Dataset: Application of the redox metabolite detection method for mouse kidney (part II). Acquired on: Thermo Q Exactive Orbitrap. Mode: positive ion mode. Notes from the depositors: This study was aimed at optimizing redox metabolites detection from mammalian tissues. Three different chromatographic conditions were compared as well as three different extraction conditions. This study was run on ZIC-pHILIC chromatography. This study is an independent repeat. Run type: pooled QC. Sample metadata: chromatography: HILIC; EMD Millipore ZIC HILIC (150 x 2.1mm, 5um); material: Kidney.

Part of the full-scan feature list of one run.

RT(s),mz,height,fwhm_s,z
722,142.123,3.6e4,37,-
722,240.170,3.5e4,22,-
724,827.922,5.5e4,39,-
724,98.984,3.9e4,39,-
724,211.200,3.0e4,13,-
724,220.919,2.8e4,11,-
724,183.101,2.7e4,9,-
726,710.364,1.4e5,35,-
726,621.194,1.1e5,39,-
726,384.939,3.7e4,20,-
726,342.170,3.4e4,20,-
726,122.006,3.2e4,17,-
726,371.101,2.8e4,13,-
729,464.941,1.5e5,20,-
729,343.912,1.3e5,28,-
729,295.951,1.1e5,28,-
729,278.974,1.1e5,22,-
729,302.989,9.2e4,26,-
729,277.940,7.5e4,26,-
729,301.955,5.9e4,30,-
729,304.023,5.3e4,22,-
729,499.950,4.9e4,17,-
729,197.154,4.1e4,41,-
729,322.992,3.9e4,15,-
729,492.405,3.7e4,65,-
729,341.003,3.7e4,9,-
729,73.065,3.6e4,41,-
729,181.991,3.2e4,20,-
729,284.149,3.2e4,35,-
729,173.136,3.1e4,65,-
729,262.143,3.0e4,9,-
729,260.149,2.9e4,17,-
729,476.198,2.7e4,20,-
731,283.957,2.2e5,26,-
731,318.967,1.6e5,26,-
731,621.319,1.4e5,33,-
731,320.001,1.3e5,24,-
731,621.570,1.3e5,39,-
731,383.905,1.0e5,28,-
731,363.923,1.0e5,28,-
731,828.257,9.0e4,28,-
731,259.939,7.8e4,24,-
731,349.929,7.7e4,30,-
731,498.916,7.3e4,20,-
731,361.922,5.0e4,24,-
731,281.921,4.5e4,43,-
731,457.158,4.0e4,41,-
731,142.123,4.0e4,17,-
731,265.179,3.8e4,24,-
731,301.152,3.7e4,13,-
731,164.103,3.5e4,24,-
731,346.982,3.5e4,9,-
731,521.904,3.3e4,17,-
731,185.117,2.7e4,9,-
733,296.985,1.7e5,24,-
733,464.081,1.2e5,15,-
733,265.946,8.4e4,24,-
733,640.045,6.4e4,13,-
733,217.027,5.6e4,15,-
733,322.034,5.1e4,20,-
733,398.933,3.9e4,13,-
733,464.144,3.8e4,37,-
733,256.263,3.6e4,15,-
733,332.999,3.5e4,15,-
735,206.152,8.7e4,11,-
735,606.084,5.4e4,11,-
735,396.916,4.1e4,96,-
735,136.105,3.9e4,22,-
735,198.001,3.9e4,22,-
735,188.176,3.6e4,20,-
735,367.927,3.4e4,20,-
735,486.063,3.3e4,9,-
735,256.175,2.8e4,17,-
735,223.096,2.7e4,28,-
737,375.224,5.0e4,15,-
737,372.066,4.8e4,22,-
737,225.196,4.2e4,74,-
742,828.424,5.9e4,15,-
742,406.145,4.6e4,9,-
742,411.187,3.9e4,11,-
742,521.381,3.9e4,33,-
742,221.153,3.0e4,22,-
744,429.198,6.4e4,13,-
744,116.107,4.9e4,50,-
744,160.120,4.7e4,100,-
744,223.063,3.7e4,48,-
744,189.123,3.6e4,24,-
744,278.269,3.4e4,35,-
744,160.181,3.4e4,20,-
744,101.060,3.2e4,15,-
744,183.138,3.1e4,33,-
746,100.024,4.6e4,221,-
746,188.129,3.5e4,89,-
746,333.334,3.0e4,11,-
746,147.080,2.9e4,15,-
746,115.075,2.9e4,20,-
746,141.139,2.7e4,35,-
748,627.201,1.3e5,15,-
748,742.202,5.8e4,13,-
748,371.604,5.4e4,13,-
748,371.315,4.5e4,33,-
748,156.138,3.9e4,46,-
748,322.295,3.7e4,28,-
748,217.950,3.2e4,28,-
748,156.102,3.1e4,11,-
748,209.165,2.8e4,11,-
750,175.119,5.4e4,57,-
750,374.063,4.4e4,31,-
750,250.086,4.3e4,61,-
750,268.104,4.3e4,33,-
750,287.221,4.3e4,37,-
750,176.924,4.2e4,13,-
750,257.967,3.7e4,30,-
750,201.160,3.3e4,37,-
750,371.101,3.2e4,11,-
750,226.904,3.1e4,9,-
750,159.149,3.0e4,24,-
753,158.913,3.8e4,15,-
753,375.937,2.9e4,35,-
753,177.958,2.7e4,20,-
753,246.922,2.7e4,11,-
755,112.087,1.2e5,33,-
755,238.180,5.1e4,163,-
755,230.175,3.6e4,28,-
755,280.104,2.9e4,15,-
757,799.321,1.3e5,20,-
757,273.253,5.1e4,26,-
757,341.003,4.9e4,13,-
757,74.098,4.0e4,22,-
757,311.945,3.8e4,22,-
757,89.060,3.2e4,48,-
757,332.162,3.2e4,11,-
757,260.912,2.8e4,20,-
757,74.099,2.8e4,13,-
759,798.866,2.9e5,33,-
759,732.210,1.6e5,24,-
759,676.272,9.4e4,11,-
759,976.388,6.4e4,9,-
761,799.411,6.0e4,13,-
761,675.964,5.6e4,20,-
761,170.117,3.9e4,74,-
761,192.138,3.4e4,17,-
761,265.179,3.3e4,11,-
761,199.123,3.1e4,9,-
764,732.628,2.4e5,39,-
764,799.230,1.9e5,28,-
764,162.112,1.0e5,9,-
764,147.076,6.2e4,7,-
764,106.086,4.7e4,59,-
764,180.159,4.2e4,24,-
764,127.112,3.6e4,52,-
764,102.091,2.7e4,9,-
764,101.060,2.7e4,13,-
766,798.956,3.1e5,26,-
766,732.377,3.0e5,33,3
766,732.545,2.7e5,26,-
766,798.774,2.3e5,33,-
766,810.416,1.8e5,20,-
766,878.852,1.3e5,13,-
766,618.988,7.5e4,15,-
766,640.971,5.6e4,13,-
766,343.074,4.6e4,9,-
766,128.071,4.0e4,57,-
766,117.960,3.5e4,17,-
766,322.295,3.2e4,15,-
768,799.048,2.6e5,37,-
768,625.006,2.1e5,15,1
768,732.294,2.0e5,31,-
768,798.683,1.9e5,20,-
768,676.195,1.1e5,24,-
768,646.988,9.0e4,13,-
768,581.042,8.6e4,13,-
768,422.036,8.4e4,15,-
768,891.558,7.5e4,9,-
768,742.882,7.0e4,9,-
768,662.953,5.4e4,9,-
768,732.961,4.3e4,9,-
768,178.035,3.7e4,33,-
768,136.105,3.6e4,11,-
768,142.123,3.0e4,9,-
768,532.384,3.0e4,11,-
768,280.104,2.7e4,9,-
770,878.552,1.2e5,22,-
770,676.117,1.1e5,22,-
770,878.652,1.1e5,26,-
770,976.167,5.1e4,9,-
770,250.188,4.0e4,11,-
770,109.101,3.8e4,81,-
770,182.190,3.5e4,17,-
770,668.969,3.3e4,11,-
770,339.131,3.1e4,9,-
770,464.144,3.1e4,24,-
770,206.067,3.1e4,22,-
770,173.137,2.8e4,13,-
772,799.139,2.2e5,33,-
772,115.087,1.3e5,24,-
772,743.299,1.3e5,26,-
772,732.794,1.1e5,13,-
772,878.751,1.1e5,20,-
772,163.108,8.9e4,24,-
